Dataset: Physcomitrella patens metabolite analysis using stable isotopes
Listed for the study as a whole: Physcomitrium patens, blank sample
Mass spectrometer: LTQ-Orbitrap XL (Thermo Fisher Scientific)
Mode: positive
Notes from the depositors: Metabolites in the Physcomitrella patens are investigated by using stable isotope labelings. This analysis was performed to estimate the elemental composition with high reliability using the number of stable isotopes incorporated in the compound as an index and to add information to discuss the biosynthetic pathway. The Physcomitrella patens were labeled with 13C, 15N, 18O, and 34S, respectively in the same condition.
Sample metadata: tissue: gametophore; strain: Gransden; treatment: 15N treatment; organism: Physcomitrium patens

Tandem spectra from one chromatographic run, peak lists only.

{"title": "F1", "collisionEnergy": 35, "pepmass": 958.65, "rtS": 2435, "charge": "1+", "ms2": [[599.61, 12.2], [616.95, 12.2], [617.57, 100.0], [661.80, 20.6], [796.22, 11.8], [833.29, 14.3], [875.66, 19.7], [877.01, 29.3], [940.01, 8.9], [940.78, 12.9]]}

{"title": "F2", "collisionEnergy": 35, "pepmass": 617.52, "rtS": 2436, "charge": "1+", "ms2": [[505.49, 7.8], [519.34, 10.0], [520.48, 9.9], [525.53, 21.4], [526.50, 19.9], [534.46, 7.5], [543.42, 18.6], [544.58, 17.5], [599.55, 83.3], [600.55, 100.0]]}

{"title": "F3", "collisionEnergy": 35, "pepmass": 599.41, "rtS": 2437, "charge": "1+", "ms2": [[221.14, 100.0], [222.16, 29.9], [391.34, 29.6], [392.39, 22.5], [419.24, 19.3], [507.35, 34.3], [508.39, 36.7], [543.49, 23.9], [581.41, 40.3], [582.39, 56.4]]}

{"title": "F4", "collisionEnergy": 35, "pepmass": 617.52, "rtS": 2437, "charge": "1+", "ms2": [[335.35, 4.3], [337.38, 6.7], [339.39, 5.3], [491.49, 5.0], [505.40, 7.1], [519.43, 8.1], [525.50, 19.6], [533.46, 9.4], [543.44, 17.1], [599.47, 100.0]]}

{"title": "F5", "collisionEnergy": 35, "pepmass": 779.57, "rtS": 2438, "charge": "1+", "ms2": [[407.18, 7.2], [481.39, 7.7], [617.55, 100.0], [638.23, 9.5], [638.92, 4.2], [707.56, 7.6], [725.64, 8.1], [743.52, 15.3], [760.60, 6.5], [761.38, 68.7]]}

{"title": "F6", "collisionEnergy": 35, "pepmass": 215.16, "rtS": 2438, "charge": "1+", "ms2": [[74.00, 100.0], [87.99, 2.2], [116.08, 45.3], [197.08, 2.9]]}

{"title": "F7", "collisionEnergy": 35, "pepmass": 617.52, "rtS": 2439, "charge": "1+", "ms2": [[337.27, 7.9], [339.23, 4.9], [505.46, 7.5], [519.50, 8.8], [525.60, 19.7], [533.46, 6.4], [543.41, 15.6], [561.58, 4.9], [581.55, 5.2], [599.46, 100.0]]}

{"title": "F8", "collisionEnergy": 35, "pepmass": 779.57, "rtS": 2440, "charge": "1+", "ms2": [[407.12, 6.3], [481.19, 8.1], [499.42, 6.7], [616.97, 6.9], [617.61, 100.0], [638.32, 6.4], [707.46, 7.1], [725.52, 8.8], [743.42, 31.1], [761.26, 88.1]]}

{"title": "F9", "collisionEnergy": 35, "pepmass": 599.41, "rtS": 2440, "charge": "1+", "ms2": [[221.15, 78.5], [222.11, 74.3], [223.19, 23.2], [392.30, 35.6], [393.41, 36.8], [421.39, 24.6], [508.50, 28.7], [509.46, 52.4], [565.42, 24.0], [583.56, 100.0]]}

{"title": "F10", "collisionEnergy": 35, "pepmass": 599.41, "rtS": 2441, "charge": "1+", "ms2": [[221.20, 90.1], [222.22, 78.9], [223.20, 21.5], [392.35, 20.3], [393.36, 44.1], [429.38, 18.7], [508.39, 27.2], [509.38, 63.4], [565.44, 22.4], [583.55, 100.0]]}

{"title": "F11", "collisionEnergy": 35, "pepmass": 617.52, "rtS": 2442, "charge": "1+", "ms2": [[335.38, 5.2], [337.40, 7.4], [339.38, 5.6], [505.46, 6.5], [519.43, 8.5], [525.58, 20.7], [533.45, 8.0], [543.53, 14.0], [561.60, 5.1], [599.49, 100.0]]}

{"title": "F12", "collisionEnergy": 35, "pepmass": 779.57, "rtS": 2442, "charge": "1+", "ms2": [[481.42, 4.4], [599.37, 5.2], [617.48, 100.0], [620.91, 5.1], [638.45, 9.5], [725.52, 5.5], [735.74, 5.0], [742.92, 4.6], [743.71, 22.2], [761.37, 85.2]]}

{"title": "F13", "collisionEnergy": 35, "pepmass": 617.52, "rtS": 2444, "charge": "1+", "ms2": [[337.35, 5.9], [339.37, 6.7], [505.46, 6.0], [507.51, 4.3], [519.49, 7.5], [525.48, 24.2], [533.48, 7.9], [543.45, 16.5], [561.51, 5.2], [599.46, 100.0]]}

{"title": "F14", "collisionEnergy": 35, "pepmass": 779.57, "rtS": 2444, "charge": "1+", "ms2": [[337.46, 5.2], [425.32, 5.0], [445.45, 5.8], [481.22, 6.6], [617.48, 100.0], [659.87, 4.0], [725.44, 15.5], [743.47, 16.9], [747.38, 3.9], [761.36, 66.6]]}

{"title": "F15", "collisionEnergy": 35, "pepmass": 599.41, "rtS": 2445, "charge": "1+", "ms2": [[221.14, 100.0], [222.14, 36.0], [299.27, 14.1], [391.21, 32.7], [392.27, 26.2], [419.42, 13.9], [507.39, 21.7], [508.33, 38.9], [581.43, 37.8], [582.46, 48.4]]}

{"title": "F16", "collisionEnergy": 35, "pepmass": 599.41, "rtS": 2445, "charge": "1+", "ms2": [[221.07, 77.8], [222.16, 70.5], [223.13, 30.6], [392.39, 32.9], [393.29, 26.2], [420.35, 16.8], [429.34, 18.7], [508.32, 25.9], [509.35, 52.8], [583.44, 100.0]]}

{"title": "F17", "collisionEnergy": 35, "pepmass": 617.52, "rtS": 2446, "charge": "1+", "ms2": [[337.34, 6.6], [491.47, 4.9], [505.49, 6.6], [507.53, 4.4], [519.43, 8.4], [525.44, 22.4], [533.39, 7.7], [543.47, 16.2], [561.43, 5.5], [599.44, 100.0]]}

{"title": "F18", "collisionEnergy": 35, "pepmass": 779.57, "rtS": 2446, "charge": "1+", "ms2": [[337.38, 4.1], [463.31, 4.4], [599.50, 5.0], [617.53, 100.0], [638.28, 8.0], [665.63, 7.1], [735.27, 4.9], [743.52, 26.4], [760.47, 4.9], [761.33, 43.0]]}

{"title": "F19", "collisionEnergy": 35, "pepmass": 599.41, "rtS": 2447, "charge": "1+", "ms2": [[221.11, 100.0], [222.15, 41.1], [391.36, 26.0], [392.30, 30.0], [428.25, 14.4], [507.33, 28.3], [508.43, 49.1], [564.27, 15.0], [581.35, 21.8], [582.43, 52.3]]}

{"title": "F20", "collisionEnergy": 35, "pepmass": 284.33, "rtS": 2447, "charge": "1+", "ms2": [[85.15, 1.9], [182.22, 0.2], [213.26, 0.2], [224.19, 0.2], [238.80, 0.5], [266.17, 0.4], [267.06, 0.2], [268.16, 2.2], [270.31, 0.3], [284.41, 100.0]]}

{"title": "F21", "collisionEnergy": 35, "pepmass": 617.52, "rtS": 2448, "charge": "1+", "ms2": [[337.34, 6.6], [339.37, 5.9], [505.35, 8.4], [507.52, 4.9], [519.53, 9.3], [525.56, 18.4], [533.47, 7.0], [543.39, 16.0], [561.57, 4.6], [599.47, 100.0]]}

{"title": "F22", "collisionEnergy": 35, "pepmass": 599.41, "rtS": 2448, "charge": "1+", "ms2": [[221.18, 64.7], [222.14, 64.6], [223.16, 25.7], [392.28, 30.2], [393.40, 29.7], [508.53, 34.1], [509.42, 49.4], [565.42, 18.4], [582.55, 22.4], [583.40, 100.0]]}

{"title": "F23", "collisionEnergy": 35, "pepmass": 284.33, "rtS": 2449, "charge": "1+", "ms2": [[85.00, 0.8], [116.09, 0.2], [130.03, 0.4], [225.27, 0.2], [254.22, 0.2], [266.08, 0.5], [266.90, 0.4], [268.15, 0.8], [269.23, 0.2], [284.39, 100.0]]}

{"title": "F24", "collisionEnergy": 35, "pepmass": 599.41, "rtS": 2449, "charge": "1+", "ms2": [[221.15, 100.0], [222.13, 44.1], [391.30, 32.9], [392.34, 37.6], [427.40, 13.2], [428.37, 14.6], [507.28, 30.1], [508.31, 54.3], [581.38, 29.7], [582.49, 59.6]]}

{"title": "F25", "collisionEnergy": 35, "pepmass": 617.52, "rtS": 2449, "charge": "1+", "ms2": [[335.34, 4.4], [337.31, 6.5], [339.37, 5.7], [491.40, 4.9], [505.50, 8.8], [519.47, 8.0], [525.60, 21.1], [533.41, 7.4], [543.44, 17.2], [599.48, 100.0]]}

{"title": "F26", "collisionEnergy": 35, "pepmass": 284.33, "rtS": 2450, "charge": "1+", "ms2": [[85.18, 13.5], [197.17, 11.0], [211.17, 12.3], [225.13, 14.2], [227.28, 12.7], [229.14, 11.2], [257.16, 16.7], [267.16, 100.0], [269.24, 10.7], [284.49, 91.0]]}

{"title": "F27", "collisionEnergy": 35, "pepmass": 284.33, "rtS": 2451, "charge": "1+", "ms2": [[85.16, 2.4], [100.09, 0.2], [176.01, 0.1], [251.03, 0.2], [262.16, 0.3], [264.11, 0.8], [266.21, 0.5], [268.25, 1.3], [269.15, 0.3], [284.36, 100.0]]}

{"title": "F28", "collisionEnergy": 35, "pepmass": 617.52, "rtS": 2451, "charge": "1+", "ms2": [[335.40, 4.7], [337.21, 6.5], [339.34, 5.9], [491.43, 5.2], [505.48, 6.2], [519.50, 9.0], [525.52, 21.6], [533.45, 6.0], [543.55, 17.0], [599.42, 100.0]]}

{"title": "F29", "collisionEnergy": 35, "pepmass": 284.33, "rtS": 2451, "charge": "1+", "ms2": [[85.04, 23.8], [121.22, 10.7], [147.23, 10.5], [211.26, 14.3], [239.25, 12.7], [243.14, 16.4], [257.36, 11.9], [267.30, 94.6], [269.22, 16.6], [284.34, 100.0]]}

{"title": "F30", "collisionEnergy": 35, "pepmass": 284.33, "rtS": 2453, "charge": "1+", "ms2": [[85.08, 1.9], [170.89, 0.3], [212.04, 0.2], [243.07, 0.3], [248.23, 0.3], [252.08, 0.2], [257.07, 0.2], [266.19, 1.0], [268.05, 1.0], [284.37, 100.0]]}

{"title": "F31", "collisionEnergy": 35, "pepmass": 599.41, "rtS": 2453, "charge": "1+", "ms2": [[221.16, 100.0], [222.21, 32.8], [391.28, 35.4], [392.40, 24.7], [427.31, 16.7], [507.38, 31.6], [508.38, 45.2], [543.42, 21.6], [581.44, 44.9], [582.39, 59.2]]}

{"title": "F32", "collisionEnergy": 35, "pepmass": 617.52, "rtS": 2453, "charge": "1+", "ms2": [[337.30, 6.7], [339.36, 5.4], [505.50, 6.4], [507.55, 5.3], [519.47, 8.6], [525.44, 22.0], [533.52, 7.7], [543.44, 17.5], [581.59, 5.5], [599.47, 100.0]]}

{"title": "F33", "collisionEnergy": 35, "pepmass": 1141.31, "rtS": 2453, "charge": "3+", "ms2": [[763.30, 52.9], [806.91, 37.8], [807.58, 100.0], [835.86, 45.3], [836.77, 45.9], [943.25, 41.2], [1000.31, 66.1], [1036.85, 38.4], [1093.66, 35.2], [1809.31, 52.8]]}

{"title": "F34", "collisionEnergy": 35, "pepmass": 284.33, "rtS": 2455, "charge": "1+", "ms2": [[85.07, 2.3], [98.96, 0.3], [154.11, 0.2], [226.20, 0.4], [252.92, 0.3], [266.24, 1.5], [267.17, 0.9], [268.16, 2.0], [269.11, 0.2], [284.39, 100.0]]}

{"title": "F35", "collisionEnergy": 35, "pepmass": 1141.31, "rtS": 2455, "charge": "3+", "ms2": [[763.53, 57.2], [806.77, 68.5], [807.61, 100.0], [836.57, 46.4], [942.98, 34.0], [1000.28, 62.0], [1036.30, 68.7], [1093.67, 39.9], [1751.26, 40.6], [1809.38, 32.1]]}

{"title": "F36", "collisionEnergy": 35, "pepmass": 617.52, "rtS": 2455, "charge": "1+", "ms2": [[337.34, 7.1], [339.41, 6.0], [491.52, 4.7], [505.37, 5.2], [519.41, 7.0], [525.57, 22.3], [533.50, 7.0], [543.43, 18.9], [561.54, 6.2], [599.46, 100.0]]}

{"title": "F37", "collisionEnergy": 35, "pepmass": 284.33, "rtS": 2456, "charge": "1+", "ms2": [[85.12, 2.3], [228.16, 0.5], [248.23, 0.7], [252.02, 1.1], [266.25, 2.5], [267.24, 0.7], [268.21, 2.9], [269.07, 0.9], [270.26, 0.6], [284.36, 100.0]]}

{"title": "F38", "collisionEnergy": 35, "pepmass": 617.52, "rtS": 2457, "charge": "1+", "ms2": [[337.36, 6.2], [339.43, 4.6], [491.44, 4.8], [505.47, 6.6], [519.44, 9.2], [525.52, 21.1], [533.45, 8.6], [543.44, 16.7], [561.46, 5.3], [599.46, 100.0]]}

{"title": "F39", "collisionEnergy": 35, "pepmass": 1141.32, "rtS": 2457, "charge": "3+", "ms2": [[806.88, 100.0], [807.54, 58.7], [835.82, 39.6], [836.57, 57.3], [943.27, 43.3], [1000.71, 37.0], [1036.65, 48.9], [1093.68, 56.0], [1651.52, 42.9], [1809.75, 40.8]]}

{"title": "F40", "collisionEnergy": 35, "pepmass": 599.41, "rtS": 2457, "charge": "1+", "ms2": [[221.14, 100.0], [222.22, 33.5], [391.35, 28.2], [392.27, 25.2], [507.57, 33.3], [508.41, 38.4], [525.46, 16.8], [543.56, 27.3], [581.39, 37.4], [582.49, 61.9]]}

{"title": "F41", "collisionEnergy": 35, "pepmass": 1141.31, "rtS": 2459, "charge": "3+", "ms2": [[763.29, 57.8], [806.85, 100.0], [807.64, 86.8], [835.81, 39.4], [836.63, 46.9], [943.18, 53.3], [999.91, 38.0], [1036.21, 62.2], [1093.70, 37.4], [1809.41, 50.9]]}

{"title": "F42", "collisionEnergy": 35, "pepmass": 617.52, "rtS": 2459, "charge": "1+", "ms2": [[337.28, 7.0], [339.33, 6.2], [491.49, 4.9], [505.48, 8.2], [519.42, 9.2], [525.45, 22.5], [533.49, 8.0], [543.44, 14.9], [561.57, 5.1], [599.44, 100.0]]}

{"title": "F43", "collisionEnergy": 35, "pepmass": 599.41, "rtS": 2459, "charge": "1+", "ms2": [[221.18, 100.0], [222.14, 28.4], [391.27, 34.9], [392.27, 27.9], [507.45, 51.4], [508.42, 48.5], [525.37, 18.8], [543.52, 36.0], [581.47, 66.1], [582.41, 52.9]]}

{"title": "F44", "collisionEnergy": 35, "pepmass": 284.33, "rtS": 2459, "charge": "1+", "ms2": [[97.00, 0.9], [199.24, 1.0], [216.27, 0.8], [238.29, 1.7], [266.27, 4.3], [267.45, 2.9], [268.21, 6.6], [269.06, 1.8], [270.22, 0.8], [284.38, 100.0]]}

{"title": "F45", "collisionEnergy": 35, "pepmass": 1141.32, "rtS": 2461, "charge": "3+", "ms2": [[763.61, 39.6], [806.79, 75.1], [807.61, 100.0], [836.41, 66.0], [943.30, 51.0], [1000.70, 50.1], [1093.53, 54.4], [1186.53, 44.9], [1651.32, 41.7], [1751.41, 38.1]]}

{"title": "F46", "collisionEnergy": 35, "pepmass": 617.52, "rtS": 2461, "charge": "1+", "ms2": [[337.40, 6.8], [339.39, 6.3], [491.44, 5.2], [505.49, 8.2], [519.50, 8.6], [525.50, 20.6], [533.51, 8.3], [543.47, 15.0], [581.50, 4.9], [599.50, 100.0]]}

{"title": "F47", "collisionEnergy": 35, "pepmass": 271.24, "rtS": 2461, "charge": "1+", "ms2": [[95.09, 26.3], [109.08, 49.0], [121.13, 25.2], [161.10, 47.4], [175.11, 81.8], [187.13, 28.1], [189.20, 25.2], [201.20, 58.7], [215.19, 100.0], [229.27, 37.3]]}

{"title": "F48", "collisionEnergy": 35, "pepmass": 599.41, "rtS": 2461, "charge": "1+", "ms2": [[221.12, 100.0], [222.19, 33.0], [391.37, 29.5], [507.35, 37.5], [508.28, 45.8], [525.40, 27.9], [543.42, 37.9], [544.45, 24.8], [581.38, 41.1], [582.38, 55.0]]}

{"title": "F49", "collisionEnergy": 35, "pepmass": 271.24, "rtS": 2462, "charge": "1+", "ms2": [[109.02, 60.3], [121.03, 27.2], [135.13, 27.5], [161.15, 50.1], [163.22, 26.5], [175.11, 84.1], [187.25, 26.4], [201.18, 65.6], [215.15, 100.0], [229.19, 36.8]]}

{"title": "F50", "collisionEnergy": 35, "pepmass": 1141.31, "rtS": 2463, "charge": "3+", "ms2": [[763.08, 65.7], [806.78, 98.4], [807.54, 74.8], [836.29, 63.7], [942.79, 60.7], [1000.24, 100.0], [1036.28, 82.1], [1092.99, 51.1], [1093.80, 51.8], [1650.81, 49.9]]}

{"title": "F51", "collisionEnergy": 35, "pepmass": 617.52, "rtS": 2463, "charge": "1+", "ms2": [[337.33, 7.5], [339.35, 5.5], [491.45, 4.8], [505.44, 7.5], [519.38, 8.2], [525.46, 19.9], [533.45, 8.4], [543.50, 17.6], [581.38, 5.0], [599.47, 100.0]]}

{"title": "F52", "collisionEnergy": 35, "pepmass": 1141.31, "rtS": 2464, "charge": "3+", "ms2": [[763.27, 37.4], [806.94, 36.4], [807.68, 100.0], [836.57, 32.0], [943.32, 30.5], [1000.72, 48.0], [1036.49, 37.0], [1093.82, 46.2], [1751.51, 30.6], [1809.37, 34.1]]}

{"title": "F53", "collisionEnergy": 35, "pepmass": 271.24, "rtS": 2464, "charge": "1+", "ms2": [[95.03, 22.7], [109.07, 60.9], [121.08, 25.1], [149.06, 30.2], [161.17, 48.3], [175.11, 82.4], [187.12, 30.6], [201.10, 61.9], [215.16, 100.0], [229.18, 31.1]]}

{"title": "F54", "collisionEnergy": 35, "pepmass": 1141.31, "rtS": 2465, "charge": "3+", "ms2": [[763.31, 32.3], [807.37, 100.0], [836.40, 37.5], [943.64, 23.0], [1000.01, 24.5], [1000.73, 25.6], [1036.19, 29.0], [1093.40, 40.2], [1651.24, 28.3], [1809.46, 32.1]]}

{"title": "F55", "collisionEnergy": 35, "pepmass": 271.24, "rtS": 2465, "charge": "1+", "ms2": [[109.03, 30.7], [161.18, 22.8], [162.13, 32.9], [175.11, 33.7], [176.14, 62.5], [201.16, 26.1], [202.23, 65.0], [215.17, 28.3], [216.19, 100.0], [230.28, 29.0]]}

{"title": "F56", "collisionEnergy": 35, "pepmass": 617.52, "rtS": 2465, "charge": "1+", "ms2": [[337.34, 5.8], [339.37, 6.5], [505.39, 6.7], [519.40, 7.3], [525.62, 19.2], [533.39, 6.9], [543.48, 17.5], [561.55, 5.7], [581.56, 4.7], [599.47, 100.0]]}

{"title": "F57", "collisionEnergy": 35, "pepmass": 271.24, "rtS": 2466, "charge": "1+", "ms2": [[95.02, 26.0], [109.03, 62.5], [121.06, 28.0], [161.11, 50.3], [175.13, 72.9], [187.14, 25.0], [189.16, 24.6], [201.20, 56.2], [215.14, 100.0], [229.20, 38.0]]}

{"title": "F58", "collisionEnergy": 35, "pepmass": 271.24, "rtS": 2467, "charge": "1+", "ms2": [[109.07, 25.3], [162.14, 34.3], [175.15, 36.2], [176.16, 64.1], [188.24, 24.7], [190.17, 23.1], [202.26, 57.3], [215.20, 26.5], [216.17, 100.0], [230.24, 34.1]]}

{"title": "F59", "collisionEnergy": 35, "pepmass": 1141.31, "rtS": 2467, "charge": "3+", "ms2": [[806.83, 79.8], [807.60, 100.0], [835.64, 37.5], [836.50, 70.5], [886.24, 35.7], [943.00, 39.5], [999.95, 38.3], [1036.36, 60.7], [1093.74, 50.9], [1751.45, 36.1]]}

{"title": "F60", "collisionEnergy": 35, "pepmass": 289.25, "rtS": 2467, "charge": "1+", "ms2": [[95.10, 3.1], [109.08, 3.3], [161.11, 2.2], [175.11, 6.1], [271.23, 100.0]]}

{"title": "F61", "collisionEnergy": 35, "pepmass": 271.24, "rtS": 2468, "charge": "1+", "ms2": [[95.02, 28.3], [109.02, 72.4], [121.01, 30.0], [161.16, 44.8], [163.01, 28.8], [175.10, 82.6], [187.17, 30.3], [201.15, 63.7], [215.19, 100.0], [229.18, 35.7]]}

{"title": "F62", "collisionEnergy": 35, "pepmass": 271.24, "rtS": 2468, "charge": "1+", "ms2": [[109.03, 29.2], [162.17, 37.8], [175.22, 40.6], [176.11, 68.5], [188.18, 24.8], [201.16, 26.2], [202.13, 63.2], [215.15, 30.3], [216.27, 100.0], [230.25, 36.7]]}

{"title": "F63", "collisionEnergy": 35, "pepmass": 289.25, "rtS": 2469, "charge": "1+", "ms2": [[95.05, 2.7], [109.07, 2.4], [161.21, 2.0], [175.14, 6.4], [215.20, 2.6], [271.26, 100.0]]}

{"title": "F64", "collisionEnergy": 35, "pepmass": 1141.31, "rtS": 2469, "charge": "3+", "ms2": [[762.88, 43.5], [763.60, 43.4], [806.72, 93.2], [807.44, 100.0], [836.33, 83.5], [943.18, 59.7], [1000.49, 46.6], [1036.28, 58.3], [1093.72, 39.5], [1351.37, 37.5]]}

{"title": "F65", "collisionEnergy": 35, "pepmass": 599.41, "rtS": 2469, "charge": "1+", "ms2": [[221.10, 100.0], [299.25, 18.2], [391.35, 41.2], [419.30, 13.0], [427.49, 14.5], [507.30, 64.8], [525.57, 13.4], [539.39, 15.6], [543.39, 26.3], [581.30, 66.1]]}

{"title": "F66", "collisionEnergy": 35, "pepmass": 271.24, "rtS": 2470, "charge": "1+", "ms2": [[95.04, 29.7], [109.05, 61.9], [121.04, 31.5], [149.13, 29.8], [161.12, 53.2], [175.07, 84.8], [187.16, 27.8], [201.18, 70.9], [215.18, 100.0], [229.24, 39.5]]}

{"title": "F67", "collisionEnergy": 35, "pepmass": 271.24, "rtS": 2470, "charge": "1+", "ms2": [[109.00, 29.8], [161.12, 24.6], [162.22, 34.3], [175.16, 37.3], [176.17, 58.0], [201.16, 27.3], [202.19, 54.1], [215.14, 30.2], [216.14, 100.0], [230.22, 32.0]]}

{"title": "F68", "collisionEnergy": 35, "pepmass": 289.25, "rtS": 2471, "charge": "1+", "ms2": [[95.03, 2.8], [109.13, 2.5], [161.15, 2.4], [175.20, 6.1], [201.13, 2.1], [215.24, 2.5], [271.23, 100.0]]}

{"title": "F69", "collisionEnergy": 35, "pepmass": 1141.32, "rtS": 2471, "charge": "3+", "ms2": [[806.98, 44.1], [807.59, 100.0], [836.54, 52.3], [943.41, 36.8], [1000.25, 62.5], [1035.98, 34.6], [1036.73, 33.8], [1093.66, 47.4], [1751.48, 35.5], [1809.57, 36.9]]}

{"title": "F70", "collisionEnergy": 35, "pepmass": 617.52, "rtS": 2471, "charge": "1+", "ms2": [[335.28, 4.9], [337.32, 5.9], [339.32, 5.9], [491.44, 4.5], [505.46, 6.8], [519.49, 7.9], [525.49, 20.6], [533.51, 7.4], [543.43, 14.4], [599.45, 100.0]]}

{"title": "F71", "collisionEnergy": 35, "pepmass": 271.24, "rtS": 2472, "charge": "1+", "ms2": [[95.06, 27.6], [109.10, 65.3], [119.09, 25.0], [121.10, 27.1], [161.11, 44.4], [175.10, 73.6], [187.15, 26.8], [201.13, 60.4], [215.19, 100.0], [229.16, 33.1]]}

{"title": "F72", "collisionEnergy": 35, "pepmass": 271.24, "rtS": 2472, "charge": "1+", "ms2": [[109.06, 31.8], [161.19, 23.1], [162.12, 34.6], [175.17, 40.0], [176.17, 57.5], [188.16, 24.2], [202.26, 52.1], [215.18, 31.5], [216.26, 100.0], [230.19, 33.3]]}

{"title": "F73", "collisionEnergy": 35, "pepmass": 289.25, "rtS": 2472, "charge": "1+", "ms2": [[95.09, 3.0], [109.14, 2.7], [175.26, 6.5], [215.19, 2.0], [271.24, 100.0]]}

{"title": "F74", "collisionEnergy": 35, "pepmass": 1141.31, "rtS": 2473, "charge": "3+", "ms2": [[806.40, 25.1], [807.27, 100.0], [836.62, 27.9], [943.32, 40.9], [1000.68, 27.0], [1036.29, 43.5], [1093.59, 40.0], [1651.47, 26.8], [1751.52, 28.2], [1809.38, 32.3]]}

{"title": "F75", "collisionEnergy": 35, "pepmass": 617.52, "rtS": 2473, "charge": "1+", "ms2": [[337.33, 6.2], [339.43, 6.3], [491.44, 4.8], [505.52, 7.0], [519.50, 8.3], [525.49, 20.4], [533.42, 8.4], [543.44, 16.3], [561.61, 4.4], [599.53, 100.0]]}

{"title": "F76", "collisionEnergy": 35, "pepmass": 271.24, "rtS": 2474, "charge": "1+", "ms2": [[95.05, 30.3], [109.13, 64.7], [149.15, 28.5], [161.12, 44.6], [175.07, 81.3], [187.11, 29.5], [189.30, 26.6], [201.17, 70.0], [215.18, 100.0], [229.17, 36.9]]}

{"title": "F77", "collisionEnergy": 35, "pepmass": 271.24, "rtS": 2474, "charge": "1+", "ms2": [[161.11, 34.4], [162.11, 38.2], [175.18, 53.2], [176.17, 67.2], [188.17, 26.0], [201.17, 34.4], [202.16, 64.1], [215.26, 53.0], [216.23, 100.0], [230.18, 41.3]]}

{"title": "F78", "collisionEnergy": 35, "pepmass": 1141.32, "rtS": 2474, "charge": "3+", "ms2": [[763.57, 22.7], [807.24, 100.0], [835.89, 27.8], [836.65, 29.3], [942.77, 22.6], [943.59, 25.2], [1000.38, 39.0], [1036.42, 26.8], [1093.02, 24.1], [1809.31, 33.9]]}

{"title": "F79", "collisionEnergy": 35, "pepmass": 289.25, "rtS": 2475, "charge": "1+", "ms2": [[95.06, 2.8], [109.05, 2.4], [161.09, 2.1], [175.22, 5.8], [201.22, 2.2], [271.18, 100.0]]}

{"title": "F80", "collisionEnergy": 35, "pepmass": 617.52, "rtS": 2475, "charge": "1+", "ms2": [[335.42, 4.6], [337.36, 7.3], [339.37, 6.0], [491.46, 4.7], [505.39, 5.8], [519.43, 9.6], [525.48, 20.5], [533.38, 6.6], [543.42, 14.9], [599.46, 100.0]]}

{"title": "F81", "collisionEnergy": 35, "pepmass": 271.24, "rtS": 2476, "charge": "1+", "ms2": [[95.01, 24.8], [109.12, 64.2], [149.19, 25.5], [161.09, 47.9], [163.18, 25.4], [175.11, 79.3], [187.14, 26.7], [201.21, 58.8], [215.19, 100.0], [229.16, 33.3]]}

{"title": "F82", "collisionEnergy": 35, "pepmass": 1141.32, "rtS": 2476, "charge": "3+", "ms2": [[763.57, 38.9], [806.87, 100.0], [807.69, 82.6], [836.57, 52.5], [943.32, 40.7], [1000.69, 38.6], [1036.42, 56.8], [1092.97, 38.4], [1751.40, 43.5], [1809.41, 40.8]]}

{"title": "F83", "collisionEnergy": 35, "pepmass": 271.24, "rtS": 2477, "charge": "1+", "ms2": [[109.10, 31.0], [161.11, 25.6], [162.14, 33.9], [175.13, 35.4], [176.18, 57.0], [188.16, 23.0], [202.21, 62.7], [215.12, 26.8], [216.27, 100.0], [230.26, 32.9]]}

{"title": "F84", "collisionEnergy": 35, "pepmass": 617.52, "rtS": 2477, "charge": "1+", "ms2": [[335.40, 5.5], [337.34, 7.0], [339.30, 6.3], [505.39, 8.6], [519.41, 8.9], [525.50, 21.8], [533.53, 6.9], [543.46, 19.5], [581.50, 5.8], [599.45, 100.0]]}

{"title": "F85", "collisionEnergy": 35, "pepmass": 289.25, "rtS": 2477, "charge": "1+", "ms2": [[95.10, 2.6], [109.10, 2.8], [161.12, 2.0], [175.13, 5.8], [215.16, 2.1], [271.25, 100.0]]}

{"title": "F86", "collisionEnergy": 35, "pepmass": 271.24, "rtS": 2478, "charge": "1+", "ms2": [[109.05, 68.5], [121.07, 30.0], [149.11, 33.9], [161.17, 49.5], [163.16, 28.1], [175.14, 88.1], [187.15, 30.4], [201.17, 64.0], [215.15, 100.0], [229.20, 38.5]]}

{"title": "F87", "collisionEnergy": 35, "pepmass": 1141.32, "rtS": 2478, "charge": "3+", "ms2": [[763.63, 62.1], [806.86, 81.7], [807.54, 100.0], [835.85, 48.5], [836.69, 44.6], [1000.48, 92.7], [1036.60, 40.2], [1093.72, 42.3], [1808.75, 37.3], [1809.61, 37.3]]}

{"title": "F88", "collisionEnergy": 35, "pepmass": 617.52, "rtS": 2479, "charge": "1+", "ms2": [[337.26, 7.8], [339.44, 5.4], [491.45, 5.3], [505.46, 7.6], [519.40, 7.9], [525.51, 18.6], [533.50, 7.8], [543.56, 17.5], [547.50, 4.6], [599.46, 100.0]]}

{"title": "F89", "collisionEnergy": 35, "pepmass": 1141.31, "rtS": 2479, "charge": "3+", "ms2": [[763.20, 41.8], [806.26, 64.6], [807.02, 83.6], [807.86, 40.8], [835.41, 61.3], [836.29, 76.1], [1000.48, 39.8], [1035.91, 100.0], [1651.62, 43.5], [1750.51, 74.8]]}

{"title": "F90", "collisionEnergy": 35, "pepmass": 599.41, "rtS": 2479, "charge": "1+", "ms2": [[221.16, 100.0], [391.43, 29.7], [419.46, 15.5], [427.42, 19.4], [507.33, 61.0], [525.51, 32.1], [538.45, 18.8], [539.32, 26.5], [543.48, 41.2], [581.46, 69.0]]}

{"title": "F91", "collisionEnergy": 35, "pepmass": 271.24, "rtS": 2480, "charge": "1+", "ms2": [[95.10, 28.0], [109.05, 66.8], [121.17, 33.5], [149.10, 29.1], [161.10, 59.7], [175.12, 80.1], [187.16, 32.1], [201.13, 60.5], [215.14, 100.0], [229.25, 35.6]]}

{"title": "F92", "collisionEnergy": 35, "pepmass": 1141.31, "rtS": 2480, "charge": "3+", "ms2": [[763.46, 33.1], [806.83, 48.9], [807.67, 100.0], [835.83, 27.7], [836.51, 32.1], [943.28, 45.9], [1036.01, 28.7], [1093.26, 43.5], [1808.54, 33.6], [1809.53, 28.1]]}

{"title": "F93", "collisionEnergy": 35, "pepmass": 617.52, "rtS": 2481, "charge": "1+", "ms2": [[337.26, 6.4], [339.42, 4.5], [491.56, 4.7], [505.40, 6.9], [519.44, 7.1], [525.40, 17.9], [533.48, 7.6], [543.50, 15.4], [561.47, 4.8], [599.43, 100.0]]}

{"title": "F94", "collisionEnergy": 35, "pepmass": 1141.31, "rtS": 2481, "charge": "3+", "ms2": [[763.63, 50.9], [806.20, 67.5], [807.06, 100.0], [835.95, 45.3], [943.23, 62.8], [999.37, 73.8], [1093.05, 42.0], [1650.31, 41.9], [1750.63, 50.1], [1808.18, 60.1]]}

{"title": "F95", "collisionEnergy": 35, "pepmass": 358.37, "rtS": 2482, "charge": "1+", "ms2": [[106.10, 3.8], [314.50, 5.4], [340.44, 100.0], [341.39, 4.4], [358.43, 3.8]]}

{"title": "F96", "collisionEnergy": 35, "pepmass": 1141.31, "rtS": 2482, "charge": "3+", "ms2": [[763.77, 31.5], [807.38, 100.0], [808.21, 38.1], [836.35, 34.3], [943.79, 25.9], [1000.36, 35.8], [1036.45, 26.5], [1094.00, 44.5], [1809.16, 32.6], [1810.21, 24.0]]}

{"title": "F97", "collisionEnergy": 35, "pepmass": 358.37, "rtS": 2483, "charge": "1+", "ms2": [[106.09, 3.6], [314.38, 4.8], [340.41, 100.0], [341.57, 4.6], [358.45, 4.1]]}

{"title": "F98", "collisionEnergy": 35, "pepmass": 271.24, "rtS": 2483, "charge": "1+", "ms2": [[109.05, 43.7], [121.08, 26.7], [149.10, 29.2], [161.11, 49.6], [163.22, 29.9], [175.17, 83.3], [187.22, 29.8], [201.25, 63.5], [215.23, 100.0], [229.26, 29.8]]}

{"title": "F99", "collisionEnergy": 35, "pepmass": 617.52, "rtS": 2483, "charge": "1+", "ms2": [[335.47, 4.2], [337.23, 7.1], [339.44, 4.4], [505.39, 7.8], [519.54, 7.7], [525.40, 17.4], [533.49, 7.8], [543.47, 16.4], [561.46, 5.4], [599.52, 100.0]]}

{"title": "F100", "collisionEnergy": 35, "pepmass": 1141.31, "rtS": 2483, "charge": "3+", "ms2": [[763.20, 73.3], [806.26, 76.8], [807.18, 69.1], [835.87, 63.7], [1035.80, 74.2], [1093.04, 100.0], [1129.00, 79.4], [1185.99, 62.2], [1651.34, 53.6], [1751.56, 59.0]]}

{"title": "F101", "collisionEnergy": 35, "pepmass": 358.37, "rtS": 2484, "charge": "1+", "ms2": [[106.02, 3.6], [314.44, 5.8], [339.21, 3.2], [340.46, 100.0], [341.44, 21.4], [358.40, 9.2]]}

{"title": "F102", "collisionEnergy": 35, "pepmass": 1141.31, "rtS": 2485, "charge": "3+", "ms2": [[763.60, 38.2], [806.85, 100.0], [807.64, 83.3], [835.80, 43.0], [836.49, 37.6], [943.25, 48.5], [999.89, 42.6], [1035.99, 47.6], [1093.58, 42.4], [1809.45, 44.2]]}

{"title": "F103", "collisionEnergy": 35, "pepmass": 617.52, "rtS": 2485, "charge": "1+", "ms2": [[337.23, 5.9], [339.41, 5.5], [505.43, 6.7], [507.48, 4.1], [519.53, 7.9], [525.44, 17.0], [533.43, 7.9], [543.50, 15.4], [581.68, 4.1], [599.45, 100.0]]}

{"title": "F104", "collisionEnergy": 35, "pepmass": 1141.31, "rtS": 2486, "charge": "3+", "ms2": [[762.91, 50.3], [805.58, 38.8], [806.96, 100.0], [835.65, 67.7], [836.62, 46.7], [1050.75, 37.6], [1092.53, 63.6], [1236.30, 32.3], [1808.35, 48.0], [1809.32, 39.6]]}

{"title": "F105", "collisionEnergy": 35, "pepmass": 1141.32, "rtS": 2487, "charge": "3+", "ms2": [[762.88, 32.1], [763.67, 33.3], [806.96, 49.2], [807.64, 100.0], [836.64, 34.3], [1000.79, 51.5], [1036.33, 69.7], [1093.54, 53.7], [1751.46, 35.9], [1809.43, 37.5]]}

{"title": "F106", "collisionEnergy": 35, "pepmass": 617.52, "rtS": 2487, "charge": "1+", "ms2": [[335.35, 4.9], [337.32, 9.7], [339.27, 5.8], [505.49, 7.0], [519.47, 8.6], [525.57, 19.5], [533.44, 9.3], [543.39, 18.9], [561.40, 5.7], [599.48, 100.0]]}

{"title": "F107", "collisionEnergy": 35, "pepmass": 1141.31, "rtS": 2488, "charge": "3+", "ms2": [[762.89, 20.9], [806.77, 100.0], [807.81, 32.7], [835.77, 51.0], [886.67, 26.1], [999.53, 24.6], [1035.70, 51.8], [1421.98, 29.2], [1423.48, 20.2], [1809.76, 31.1]]}

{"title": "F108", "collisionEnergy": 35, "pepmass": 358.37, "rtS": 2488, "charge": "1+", "ms2": [[106.12, 3.7], [314.38, 5.6], [340.44, 100.0], [341.43, 4.7], [358.41, 5.2]]}

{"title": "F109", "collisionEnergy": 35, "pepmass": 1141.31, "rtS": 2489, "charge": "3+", "ms2": [[763.33, 29.5], [807.32, 100.0], [835.76, 27.5], [836.56, 30.8], [1000.35, 40.2], [1036.36, 30.5], [1237.19, 21.3], [1651.41, 22.7], [1751.66, 22.6], [1809.52, 30.6]]}

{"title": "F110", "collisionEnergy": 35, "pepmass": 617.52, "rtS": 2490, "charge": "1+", "ms2": [[337.40, 7.2], [339.34, 5.9], [505.45, 7.6], [519.37, 7.8], [525.61, 20.1], [533.49, 7.6], [543.45, 18.2], [561.53, 5.4], [581.43, 5.3], [599.47, 100.0]]}

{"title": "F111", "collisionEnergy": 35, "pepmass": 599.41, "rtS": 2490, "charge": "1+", "ms2": [[221.13, 100.0], [222.24, 51.4], [391.28, 38.2], [392.30, 37.6], [420.38, 21.7], [507.37, 28.9], [508.43, 50.0], [543.44, 30.9], [581.41, 32.0], [582.46, 76.1]]}

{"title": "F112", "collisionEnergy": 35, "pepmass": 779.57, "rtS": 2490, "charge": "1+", "ms2": [[407.30, 4.8], [463.33, 6.0], [481.36, 7.0], [499.49, 4.7], [617.43, 100.0], [701.67, 4.2], [725.48, 11.4], [743.52, 23.4], [760.78, 10.2], [761.44, 60.2]]}

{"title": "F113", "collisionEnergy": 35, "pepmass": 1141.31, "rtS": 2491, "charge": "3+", "ms2": [[763.53, 27.6], [807.15, 100.0], [836.29, 50.0], [999.89, 20.5], [1035.89, 21.4], [1036.74, 30.2], [1093.00, 22.4], [1423.38, 21.7], [1751.59, 21.6], [1809.49, 21.9]]}

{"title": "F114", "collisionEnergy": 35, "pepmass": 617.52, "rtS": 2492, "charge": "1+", "ms2": [[337.46, 6.7], [339.37, 5.3], [505.44, 7.4], [519.48, 8.4], [525.51, 20.8], [533.55, 7.2], [543.57, 16.8], [561.61, 4.6], [581.57, 4.6], [599.45, 100.0]]}

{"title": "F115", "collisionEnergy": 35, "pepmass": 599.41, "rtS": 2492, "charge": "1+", "ms2": [[221.09, 100.0], [222.22, 36.5], [391.31, 28.5], [392.35, 35.2], [507.51, 26.0], [508.33, 51.5], [543.40, 41.9], [544.49, 28.9], [581.38, 26.4], [582.39, 67.6]]}

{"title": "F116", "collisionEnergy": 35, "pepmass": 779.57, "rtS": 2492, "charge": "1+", "ms2": [[337.25, 8.7], [407.51, 4.3], [481.40, 6.8], [615.35, 4.4], [616.89, 9.1], [617.58, 100.0], [742.96, 4.5], [743.57, 22.3], [760.92, 27.7], [761.55, 44.7]]}

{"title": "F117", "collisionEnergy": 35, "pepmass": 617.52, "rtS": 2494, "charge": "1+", "ms2": [[337.36, 6.1], [339.30, 5.9], [491.47, 4.5], [505.48, 6.8], [519.53, 8.2], [525.42, 17.8], [533.49, 6.5], [543.47, 18.1], [581.50, 4.4], [599.44, 100.0]]}

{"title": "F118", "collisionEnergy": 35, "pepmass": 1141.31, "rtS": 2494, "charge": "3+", "ms2": [[763.69, 22.5], [807.26, 100.0], [836.48, 28.1], [943.62, 23.6], [1000.24, 54.0], [1036.38, 36.3], [1093.01, 23.3], [1237.10, 26.2], [1423.28, 24.6], [1809.34, 38.0]]}
